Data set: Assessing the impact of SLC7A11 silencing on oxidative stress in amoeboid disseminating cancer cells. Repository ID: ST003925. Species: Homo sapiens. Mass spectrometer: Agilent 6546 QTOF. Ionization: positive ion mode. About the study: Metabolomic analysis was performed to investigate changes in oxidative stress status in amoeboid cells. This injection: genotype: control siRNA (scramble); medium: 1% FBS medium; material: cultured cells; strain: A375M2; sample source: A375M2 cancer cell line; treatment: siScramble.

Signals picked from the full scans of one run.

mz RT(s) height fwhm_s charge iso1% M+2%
375.911 170 5.1e3 6 - - -
241.964 171 1.5e4 12 - - -
130.949 171 1.2e4 11 - - -
308.891 171 1.1e4 10 2 64 -
286.914 171 1.1e4 13 - - -
210.923 171 1.0e4 10 2 32 -
309.889 171 8.3e3 9 - - -
131.472 171 7.9e3 11 - - -
145.945 171 6.4e3 6 - - -
115.956 171 6.2e3 10 - - -
268.925 171 4.7e3 12 - - -
419.841 171 4.7e3 9 - - -
122.951 171 4.4e3 9 - - -
161.926 171 4.4e3 10 - - -
209.925 172 2.2e4 10 2 40 -
307.941 172 1.5e4 11 1 33 40
111.957 172 1.5e4 11 - - -
111.459 172 1.4e4 11 - - -
144.946 172 1.3e4 10 - - -
220.909 172 1.3e4 11 - - -
200.920 172 1.2e4 11 - - -
162.919 172 8.8e3 13 - - -
138.972 172 8.6e3 10 - - -
216.950 172 8.3e3 12 - - -
102.951 172 7.7e3 9 - - -
119.964 172 7.0e3 11 - - -
243.912 172 6.5e3 9 - - -
201.918 172 6.1e3 9 - - -
143.969 172 6.0e3 11 - - -
244.911 172 5.9e3 9 - - -
448.869 172 5.3e3 10 - - -
221.910 172 5.2e3 10 - - -
289.897 172 5.2e3 11 - - -
465.847 172 4.9e3 11 - - -
150.919 172 4.7e3 13 - - -
335.889 172 4.7e3 10 - - -
118.974 172 4.6e3 13 - - -
466.844 172 4.6e3 11 1 39 -
206.894 172 4.6e3 4 - - -
269.913 172 4.5e3 10 - - -
102.454 172 4.4e3 6 - - -
183.963 173 2.1e4 10 - - -
184.960 173 2.0e4 10 1 16 -
108.962 173 1.9e4 10 - - -
288.897 173 1.1e4 13 - - -
334.890 173 6.6e3 11 - - -
145.446 173 5.4e3 9 - - -
267.928 173 5.0e3 12 - - -
222.941 173 4.4e3 5 - - -
220.922 174 1.1e4 15 1 26 27
288.909 174 1.1e4 14 - - -
334.902 174 7.9e3 11 - - -
310.890 175 1.4e4 5 - - -
959.963 175 4.5e3 8 - - -
332.873 176 1.5e4 5 1 15 -
126.127 176 9.3e3 6 - - -
204.956 176 7.5e3 5 - - -
224.906 176 5.3e3 6 - - -
263.145 176 5.0e3 6 - - -
164.920 177 1.8e4 4 - - -
408.917 177 1.4e4 4 - - -
400.860 177 9.3e3 7 - - -
340.930 177 9.1e3 5 - - -
476.904 177 8.4e3 5 - - -
672.810 177 8.4e3 4 1 25 -
536.835 177 8.3e3 5 - - -
288.919 177 8.3e3 6 - - -
612.880 177 8.0e3 5 - - -
952.812 177 7.9e3 4 - - -
544.893 177 6.8e3 5 - - -
300.893 177 5.3e3 4 - - -
790.849 177 4.5e3 4 - - -
468.849 178 9.3e3 4 - - -
680.867 178 8.6e3 5 - - -
816.841 178 8.4e3 4 - - -
740.797 178 8.2e3 4 - - -
808.787 178 8.2e3 4 - - -
876.772 178 8.1e3 5 1 25 -
604.824 178 8.0e3 5 - - -
748.854 178 7.4e3 5 - - -
884.828 178 7.1e3 4 - - -
944.759 178 5.3e3 4 - - -
1012.748 178 5.2e3 4 - - -
1020.803 178 5.0e3 4 - - -
672.822 178 4.7e3 5 - - -
762.789 179 2.1e4 4 - - -
626.816 179 2.0e4 5 - - -
906.822 179 1.9e4 5 1 20 -
830.777 179 1.9e4 5 - - -
694.803 179 1.9e4 5 - - -
558.829 179 1.8e4 5 - - -
898.763 179 1.8e4 4 - - -
974.810 179 1.4e4 5 - - -
966.750 179 1.2e4 3 - - -
1042.796 179 9.6e3 4 - - -
332.885 179 9.5e3 6 - - -
446.885 179 8.2e3 5 - - -
1034.737 179 7.6e3 3 - - -
294.938 179 7.4e3 5 - - -
786.819 179 7.3e3 5 - - -
1110.784 179 7.1e3 3 - - -
718.834 179 7.1e3 6 - - -
778.762 179 6.5e3 4 - - -
378.898 179 6.5e3 6 - - -
582.861 179 6.1e3 5 - - -
846.744 179 6.1e3 4 - - -
990.776 179 6.0e3 4 - - -
106.950 179 5.6e3 4 - - -
650.848 179 5.5e3 6 - - -
982.724 179 4.9e3 4 - - -
302.854 179 4.8e3 4 - - -
914.727 179 4.5e3 4 - - -
162.950 179 4.4e3 5 - - -
914.744 179 4.3e3 4 - - -
186.920 181 9.8e3 5 - - -
396.838 181 9.2e3 6 - - -
180.903 181 8.4e3 5 - - -
202.885 181 5.4e3 3 - - -
288.859 182 1.8e4 4 - - -
328.851 182 1.8e4 4 - - -
306.870 182 1.3e4 4 - - -
244.870 183 7.4e3 4 - - -
780.444 190 6.1e3 4 - - -
256.820 190 5.9e3 8 - - -
254.823 191 5.2e3 8 - - -
206.055 192 7.4e3 17 - - -
169.985 192 5.0e3 6 - - -
169.058 192 4.7e3 9 - - -
186.912 192 4.7e3 6 - - -
338.050 193 9.9e3 6 - - -
441.175 193 7.5e3 5 - - -
146.981 193 4.7e3 6 - - -
463.158 193 4.5e3 4 - - -
236.992 194 5.2e3 5 - - -
400.049 194 4.8e3 8 - - -
164.029 195 1.5e4 6 - - -
259.124 195 9.3e3 9 1 22 -
240.098 196 5.7e3 9 - - -
170.042 197 7.3e3 5 - - -
371.919 197 4.8e3 7 - - -
475.905 197 4.8e3 7 - - -
502.999 197 4.7e3 4 - - -
174.997 197 4.6e3 5 - - -
405.022 198 2.2e4 5 1 21 -
333.964 198 1.6e4 6 - - -
383.040 198 1.3e4 4 - - -
524.981 198 1.2e4 4 1 17 -
596.039 198 9.9e3 4 - - -
102.055 198 9.7e3 6 - - -
229.979 198 8.6e3 6 - - -
462.980 198 6.8e3 5 - - -
546.963 198 6.3e3 5 - - -
205.068 198 6.3e3 6 - - -
413.904 198 5.9e3 7 - - -
633.006 198 4.6e3 6 - - -
271.964 199 2.1e4 7 1 8 42
355.946 199 1.7e4 7 1 9 -
471.862 199 5.0e3 7 - - -
140.067 200 1.0e4 5 - - -
246.180 200 6.4e3 6 - - -
219.026 201 5.2e3 12 - - -
280.846 201 4.5e3 7 - - -
180.903 202 8.7e3 20 - - -
264.898 202 5.9e3 14 - - -
222.888 202 5.2e3 15 - - -
100.075 202 4.8e3 7 - - -
306.870 202 4.7e3 7 - - -
364.828 202 4.4e3 5 - - -
119.060 203 1.7e4 9 1 16 -
110.060 203 8.1e3 9 - - -
109.076 203 5.7e3 9 - - -
125.047 204 1.2e4 8 - - -
108.044 204 6.1e3 9 - - -
163.124 205 4.8e3 8 - - -
314.084 206 2.1e4 6 1 12 -
630.069 206 2.0e4 6 1 16 -
674.032 206 1.9e4 6 1 23 9
204.086 206 1.3e4 5 - - -
292.102 206 1.1e4 5 - - -
399.143 206 1.1e4 10 1 20 -
793.991 206 9.4e3 6 1 27 -
370.050 206 8.6e3 5 - - -
631.070 206 5.8e3 5 - - -
608.086 206 5.0e3 6 - - -
274.091 207 9.7e3 6 - - -
474.034 207 8.4e3 5 - - -
311.312 207 6.0e3 7 1 25 -
186.076 207 5.8e3 5 - - -
138.054 207 5.6e3 7 - - -
362.874 208 5.1e3 9 - - -
922.007 208 4.5e3 12 1 33 -
142.948 209 1.1e4 18 - - -
352.338 209 8.2e3 11 - - -
136.930 209 7.9e3 6 - - -
171.148 209 5.5e3 7 - - -
129.065 210 1.1e4 5 - - -
365.104 210 6.2e3 9 - - -
568.181 210 4.6e3 4 - - -
113.029 211 1.2e4 5 - - -
715.887 211 7.3e3 7 - - -
